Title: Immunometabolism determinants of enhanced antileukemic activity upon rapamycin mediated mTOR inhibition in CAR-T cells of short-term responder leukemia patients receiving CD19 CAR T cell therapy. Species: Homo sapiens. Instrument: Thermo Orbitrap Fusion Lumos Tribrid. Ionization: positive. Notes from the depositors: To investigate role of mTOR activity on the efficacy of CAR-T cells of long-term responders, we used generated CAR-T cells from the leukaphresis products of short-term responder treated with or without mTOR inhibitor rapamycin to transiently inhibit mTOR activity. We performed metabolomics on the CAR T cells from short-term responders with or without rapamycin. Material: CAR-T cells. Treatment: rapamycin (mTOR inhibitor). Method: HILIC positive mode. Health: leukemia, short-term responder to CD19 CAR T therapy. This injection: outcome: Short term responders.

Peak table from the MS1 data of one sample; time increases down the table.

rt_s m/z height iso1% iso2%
314 799.640 2.8e5 - -
314 102.123 2.6e5 - -
314 196.181 1.8e5 - -
314 763.547 1.3e5 - -
315 86.060 1.4e6 - -
315 102.131 9.5e5 - -
315 99.055 6.3e5 - -
315 800.652 2.5e5 - -
315 828.646 1.7e5 71 -
315 612.544 1.3e5 - -
315 214.988 1.3e5 - -
315 157.974 1.3e5 - -
315 452.395 1.2e5 - -
315 140.126 1.2e5 - -
316 744.590 1.4e6 - -
316 181.033 1.4e5 - -
316 756.586 1.3e5 - -
316 167.154 1.2e5 - -
316 343.296 1.2e5 - -
316 111.055 3.1e5 - -
316 844.676 1.8e5 - -
316 762.543 1.7e5 - -
316 610.184 1.4e5 - -
317 157.134 1.6e5 - -
317 246.243 1.2e5 - -
317 611.540 3.2e5 - -
318 745.594 7.2e5 - -
318 802.668 2.1e5 - -
318 247.094 1.5e5 - -
318 83.618 1.3e5 - -
318 172.133 1.3e5 - -
318 105.953 7.0e5 - -
318 86.952 2.4e5 - -
318 104.992 2.0e5 - -
318 496.421 1.5e5 - -
318 293.222 1.3e5 - -
318 242.284 1.3e5 - -
319 144.989 4.6e5 - -
319 146.987 1.9e5 - -
319 102.135 1.4e5 - -
319 337.143 1.3e5 - -
320 795.572 1.5e5 - -
320 99.044 1.4e5 - -
320 779.577 8.3e5 - -
321 742.574 2.4e5 - -
321 142.123 1.3e5 - -
321 222.149 1.3e5 - -
321 81.070 1.3e5 - -
321 205.170 1.2e5 - -
321 87.513 1.2e5 - -
321 95.060 5.1e5 - -
321 103.125 2.7e5 - -
321 607.509 1.8e5 - -
321 628.194 1.8e5 - -
321 336.202 1.6e5 - -
321 304.300 1.5e5 - -
321 681.484 1.5e5 - -
321 105.070 1.3e5 - -
322 212.128 1.4e5 - -
322 115.063 1.2e5 - -
322 818.652 1.8e5 - -
322 392.292 1.7e5 - -
322 141.102 1.2e5 - -
323 99.055 6.1e5 - -
323 798.599 3.4e5 - -
323 743.578 1.5e5 - -
324 800.615 1.1e6 44 -
324 716.559 6.4e5 - -
324 780.553 5.8e5 43 -
324 738.543 4.5e5 - -
324 394.353 1.2e5 - -
325 764.558 1.8e5 - -
325 312.362 1.2e5 - -
325 772.621 1.1e6 52 -
326 717.562 2.9e5 - -
326 361.274 2.7e5 - -
326 512.416 1.4e5 - -
326 152.107 1.2e5 - -
326 775.641 7.1e5 40 -
326 771.609 4.9e5 - -
326 817.649 4.7e5 - -
326 802.629 4.5e5 - -
326 739.547 2.2e5 - -
326 740.557 2.0e5 - -
326 758.604 1.5e5 - -
326 256.176 1.5e5 - -
327 844.651 1.8e5 - -
327 364.142 1.5e5 - -
327 270.243 1.2e5 - -
327 102.132 5.4e5 - -
328 364.261 2.9e5 - -
328 799.603 2.3e5 - -
328 87.511 2.1e5 - -
328 627.534 1.4e5 - -
328 445.120 1.4e5 - -
328 199.180 1.4e5 - -
329 87.400 4.8e5 - -
329 87.402 2.3e5 - -
329 360.362 2.0e5 - -
329 473.265 1.9e5 - -
329 80.503 1.5e5 - -
329 146.118 1.5e6 11 -
329 107.085 1.8e5 - -
329 87.735 1.5e5 - -
329 84.622 1.5e5 - -
329 153.091 1.2e5 - -
330 87.044 2.7e5 - -
330 803.634 2.6e5 - -
330 424.364 1.9e5 - -
330 109.065 1.5e5 - -
330 137.107 1.3e5 - -
330 268.104 9.9e5 - -
330 583.509 5.3e5 39 -
330 756.587 2.9e5 - -
330 211.993 2.2e5 - -
330 248.059 1.9e5 - -
330 87.176 1.5e5 - -
330 212.128 1.3e5 - -
330 299.062 1.2e5 - -
331 484.282 2.8e5 - -
331 87.624 2.3e5 - -
331 103.134 1.6e5 - -
331 81.045 8.7e5 - -
331 302.306 2.3e5 - -
331 609.524 2.0e5 - -
331 262.192 1.4e5 - -
332 100.076 8.7e5 - -
332 165.139 1.6e5 - -
332 554.176 1.3e5 - -
332 605.550 1.2e5 - -
332 218.154 1.2e5 - -
333 772.584 1.0e6 51 -
333 791.627 4.7e5 - -
333 254.018 2.1e5 - -
333 242.284 1.5e5 - -
333 101.060 1.2e5 - -
333 754.572 1.2e6 42 -
333 139.123 8.4e5 - -
333 776.609 3.8e5 - -
333 723.514 2.0e5 - -
333 531.408 1.6e5 - -
334 138.049 6.7e5 - -
334 733.592 1.7e5 - -
334 142.123 1.6e5 - -
335 129.066 1.4e5 - -
335 385.347 1.4e5 - -
336 97.076 6.7e5 - -
336 722.511 4.1e5 - -
336 758.603 1.6e5 - -
336 628.195 1.5e5 - -
336 118.086 1.7e5 - -
337 100.112 1.8e5 - -
337 712.527 1.4e5 - -
337 160.060 1.3e5 - -
338 782.605 3.1e5 58 -
338 136.112 1.9e5 - -
338 94.065 1.6e5 - -
338 754.537 1.6e5 - -
339 819.641 2.2e5 - -
339 272.150 1.5e5 - -
339 775.603 1.2e6 - -
339 199.180 2.3e5 - -
339 87.092 2.2e5 - -
339 360.362 2.0e5 - -
339 107.060 1.6e5 - -
339 134.096 1.6e5 - -
339 84.732 1.3e5 - -
340 757.556 2.1e5 - -
340 815.698 1.8e5 - -
340 336.202 1.4e5 - -
340 190.150 1.2e5 - -
340 123.092 1.5e5 - -
341 138.043 4.3e5 - -
341 98.984 2.3e5 - -
341 272.186 1.9e5 - -
341 388.254 1.8e5 - -
341 190.145 1.5e5 - -
341 212.165 1.2e5 - -
342 84.509 1.4e6 - -
342 730.574 8.6e5 51 -
342 728.558 6.9e5 44 -
342 84.511 6.7e5 - -
342 84.621 5.8e5 - -
342 818.638 3.4e5 - -
342 84.622 2.9e5 - -
342 84.285 1.7e5 - -
342 814.687 1.5e5 - -
342 152.047 1.5e5 - -
342 690.543 7.8e5 44 -
342 75.100 7.5e5 - -
342 118.123 5.1e5 - -
342 730.538 4.5e5 - -
342 306.005 3.1e5 - -
342 468.389 2.0e5 - -
342 74.099 1.7e5 - -
342 290.161 1.6e5 - -
342 209.154 1.3e5 - -
343 860.509 1.8e5 - -
343 262.191 1.8e5 - -
343 89.060 1.3e5 - -
